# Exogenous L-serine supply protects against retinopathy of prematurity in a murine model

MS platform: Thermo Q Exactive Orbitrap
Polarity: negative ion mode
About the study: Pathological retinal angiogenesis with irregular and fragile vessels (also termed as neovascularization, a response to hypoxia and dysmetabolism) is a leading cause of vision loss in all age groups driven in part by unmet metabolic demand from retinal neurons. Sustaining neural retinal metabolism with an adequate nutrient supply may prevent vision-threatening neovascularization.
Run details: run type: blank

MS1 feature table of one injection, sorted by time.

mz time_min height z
168.0264 11.21 1.4e4 -
370.8675 11.21 1.3e4 -
102.0547 11.21 1.3e4 -
229.0105 11.21 1.3e4 -
171.0049 11.21 9.7e3 -
337.9047 11.21 8.1e3 -
166.0212 11.21 7.0e3 -
181.0127 11.23 2.9e4 -
100.9843 11.23 1.9e4 -
128.0339 11.23 1.4e4 -
168.9792 11.23 1.3e4 -
137.0230 11.23 1.3e4 -
292.7659 11.23 1.1e4 -
276.7979 11.23 6.7e3 -
198.8635 11.25 3.4e4 -
117.0179 11.25 1.9e4 -
296.7618 11.25 8.9e3 -
154.9108 11.25 7.8e3 -
115.9382 11.25 7.3e3 -
197.9962 11.25 6.7e3 -
175.9528 11.25 6.1e3 -
297.2422 11.25 5.3e3 -
228.9141 11.27 1.3e4 -
88.0391 11.27 1.1e4 -
200.9849 11.30 3.0e4 -
103.0023 11.30 2.4e4 -
187.8650 11.30 1.9e4 -
205.0703 11.30 1.6e4 -
154.0107 11.30 1.4e4 -
198.9897 11.30 1.3e4 -
285.7983 11.30 1.2e4 -
334.8786 11.30 6.8e3 -
78.3842 11.30 5.5e3 -
94.9627 11.32 2.3e4 -
283.8001 11.32 8.2e3 -
118.9919 11.32 7.2e3 -
84.9499 11.32 6.7e3 -
156.9535 11.34 2.7e4 -
200.9434 11.34 6.1e3 -
166.9971 11.37 9.9e3 -
